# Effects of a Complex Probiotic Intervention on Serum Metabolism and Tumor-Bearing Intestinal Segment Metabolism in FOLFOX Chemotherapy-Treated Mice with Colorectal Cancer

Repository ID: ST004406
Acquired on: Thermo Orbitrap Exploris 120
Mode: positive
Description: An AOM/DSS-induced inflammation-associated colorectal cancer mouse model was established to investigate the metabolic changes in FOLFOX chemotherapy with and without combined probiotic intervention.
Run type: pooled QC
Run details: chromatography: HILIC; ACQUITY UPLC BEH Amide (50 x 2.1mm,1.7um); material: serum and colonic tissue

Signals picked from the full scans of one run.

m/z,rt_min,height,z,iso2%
144.065,0.58,2.4e5,-,-
844.525,0.59,1.4e6,1,-
85.399,0.59,1.1e6,-,-
80.503,0.59,1.1e6,-,-
746.512,0.59,1.1e6,1,-
783.496,0.59,9.0e5,-,-
80.615,0.59,5.6e5,-,-
85.511,0.59,5.6e5,-,-
89.395,0.59,4.6e5,-,-
90.403,0.59,4.5e5,-,-
195.644,0.59,4.5e5,-,-
83.618,0.59,4.2e5,-,-
154.086,0.59,4.2e5,-,-
585.287,0.59,3.7e5,-,-
88.510,0.59,3.6e5,-,-
91.054,0.60,3.0e6,-,-
84.621,0.60,2.7e6,1,-
740.558,0.60,1.4e6,1,-
91.056,0.60,1.2e6,-,-
795.569,0.60,1.1e6,-,-
86.729,0.60,7.3e5,-,-
318.315,0.60,6.5e5,-,-
338.260,0.60,6.0e5,-,-
710.512,0.60,4.1e5,-,-
204.105,0.60,3.8e5,-,-
82.509,0.60,2.4e5,-,-
87.512,0.61,2.8e6,-,-
87.288,0.61,2.4e6,-,-
824.553,0.61,2.1e6,1,28
81.395,0.61,1.9e6,-,-
800.612,0.61,1.3e6,1,-
722.512,0.61,8.8e5,1,-
87.624,0.61,8.5e5,-,-
212.237,0.61,8.1e5,-,-
82.733,0.61,6.6e5,-,-
173.092,0.61,5.7e5,-,-
789.522,0.61,4.7e5,-,-
76.075,0.61,4.5e5,-,-
87.736,0.61,4.3e5,-,-
82.844,0.61,3.2e5,-,-
134.098,0.61,3.1e5,-,-
648.380,0.61,3.1e5,-,-
774.598,0.62,3.5e6,1,13
790.536,0.62,3.3e6,1,-
284.331,0.62,3.2e6,1,-
702.542,0.62,2.7e6,-,-
716.559,0.62,2.5e6,1,-
81.619,0.62,2.1e6,-,-
770.509,0.62,1.7e6,1,-
184.073,0.62,1.5e6,-,-
84.733,0.62,1.3e6,-,-
730.572,0.62,1.2e6,1,-
778.534,0.62,1.1e6,1,-
84.062,0.62,9.6e5,-,-
83.068,0.62,6.1e5,-,-
85.395,0.62,5.4e5,-,-
714.543,0.62,5.2e5,-,-
788.521,0.62,5.2e5,-,-
276.268,0.62,4.7e5,-,-
189.644,0.62,4.6e5,-,-
696.495,0.62,3.7e5,-,-
794.512,0.62,3.3e5,-,-
190.148,0.62,3.2e5,-,-
84.947,0.62,3.2e5,-,-
85.843,0.62,2.9e5,-,-
85.507,0.62,2.8e5,-,-
608.384,0.63,1.2e6,1,-
82.957,0.63,1.2e6,-,-
346.310,0.63,5.0e5,-,-
782.060,0.63,3.3e5,-,-
795.515,0.63,3.1e5,-,-
83.838,0.63,2.6e5,-,-
368.352,0.64,3.6e6,1,-
366.336,0.64,2.3e6,1,-
728.558,0.64,1.9e6,1,-
370.368,0.64,1.6e6,1,-
390.336,0.64,9.5e5,-,-
414.336,0.64,9.1e5,-,-
168.113,0.64,6.3e5,-,-
691.547,0.64,5.2e5,-,-
79.842,0.64,5.0e5,-,-
629.315,0.64,5.0e5,-,-
392.352,0.64,4.4e5,-,-
82.953,0.64,4.2e5,-,-
698.511,0.64,3.0e5,-,-
82.840,0.64,2.1e5,-,-
81.619,0.65,2.7e6,-,-
81.507,0.65,2.1e6,-,-
340.321,0.65,1.9e6,1,-
700.526,0.65,1.7e6,1,-
737.577,0.65,1.5e6,-,-
704.558,0.65,1.4e6,1,-
652.411,0.65,1.2e6,1,-
256.300,0.65,1.2e6,-,-
302.305,0.65,7.5e5,-,-
729.526,0.65,6.0e5,-,-
81.171,0.65,5.9e5,-,-
770.061,0.65,5.1e5,1,-
762.502,0.65,4.5e5,-,-
673.339,0.65,3.6e5,-,-
82.729,0.65,3.4e5,-,-
736.434,0.65,3.4e5,-,-
745.498,0.65,2.2e5,-,-
318.279,0.67,2.0e6,1,-
703.545,0.67,1.3e6,-,-
184.206,0.67,1.1e6,-,-
749.583,0.67,5.4e5,-,-
314.305,0.67,5.1e5,-,-
364.320,0.67,4.0e5,-,-
338.305,0.67,3.4e5,-,-
82.281,0.67,3.1e5,-,-
79.838,0.67,2.3e5,-,-
228.268,0.68,1.9e6,1,-
738.506,0.68,1.1e6,1,-
674.511,0.68,7.1e5,1,-
676.527,0.68,2.8e5,-,-
758.062,0.68,2.7e5,-,-
784.077,0.68,2.7e5,-,-
728.521,0.69,1.2e6,-,-
81.731,0.69,1.2e6,-,-
690.543,0.69,1.2e6,-,-
690.506,0.69,1.0e6,-,-
702.506,0.69,4.7e5,-,-
722.596,0.69,4.6e5,-,-
285.290,0.69,3.6e5,-,-
752.519,0.69,2.9e5,-,-
214.253,0.69,2.8e5,-,-
81.842,0.69,2.7e5,-,-
269.160,0.69,2.5e5,-,-
339.289,0.69,2.5e5,-,-
757.055,0.69,2.4e5,-,-
381.263,0.69,2.4e5,-,-
780.457,0.69,2.4e5,-,-
81.283,0.69,2.3e5,-,-
337.273,0.69,2.3e5,-,-
692.558,0.70,2.6e6,1,11
78.505,0.70,1.3e6,-,-
696.438,0.70,9.7e5,1,-
168.065,0.70,9.2e5,-,-
714.506,0.70,8.7e5,1,-
180.086,0.70,6.3e5,-,-
348.326,0.70,5.6e5,-,-
734.481,0.70,4.6e5,-,-
302.171,0.70,4.3e5,-,-
80.062,0.70,3.0e5,-,-
820.621,0.70,2.8e5,-,-
678.543,0.70,2.5e5,-,-
78.281,0.70,2.4e5,-,-
676.491,0.70,2.2e5,-,-
692.522,0.71,1.5e6,1,-
113.071,0.71,1.4e6,-,-
300.191,0.71,1.1e6,-,-
78.616,0.71,4.9e5,-,-
740.462,0.71,4.8e5,-,-
81.045,0.71,4.3e5,-,-
788.537,0.71,2.3e5,-,-
852.251,0.71,2.2e5,-,-
678.506,0.72,1.8e6,1,-
826.598,0.72,7.0e5,1,26
99.055,0.72,5.9e5,-,-
97.076,0.72,5.3e5,-,-
511.302,0.72,4.3e5,-,-
379.248,0.72,4.3e5,-,-
167.081,0.72,4.1e5,-,-
814.561,0.72,3.7e5,-,-
529.530,0.72,3.5e5,-,-
784.489,0.72,3.4e5,-,-
163.042,0.72,3.2e5,-,-
320.145,0.72,2.9e5,-,-
170.081,0.72,2.9e5,-,-
664.527,0.72,2.8e5,-,-
814.686,0.72,2.2e5,-,-
751.603,0.72,2.2e5,-,-
122.071,0.72,2.2e5,-,-
244.190,0.73,1.4e6,-,-
270.315,0.73,6.3e5,-,-
372.274,0.73,5.0e5,-,-
802.593,0.73,4.9e5,1,-
778.232,0.73,4.0e5,1,-
242.113,0.73,3.3e5,-,-
198.185,0.73,3.3e5,-,-
299.080,0.73,3.0e5,-,-
207.097,0.74,2.8e6,-,-
226.180,0.74,2.4e6,-,-
337.237,0.74,1.1e6,1,-
628.195,0.74,1.0e6,1,40
702.214,0.74,8.9e5,1,52
110.071,0.74,7.4e5,-,-
800.580,0.74,6.1e5,1,-
184.133,0.74,4.6e5,-,-
509.288,0.74,3.7e5,-,-
688.492,0.74,3.5e5,1,-
691.509,0.74,3.3e5,-,-
850.252,0.74,3.3e5,1,-
531.309,0.74,3.1e5,-,-
180.174,0.74,3.0e5,-,-
167.093,0.74,2.9e5,-,-
140.082,0.74,2.6e5,-,-
482.404,0.74,2.5e5,-,-
371.101,0.74,2.2e5,-,-
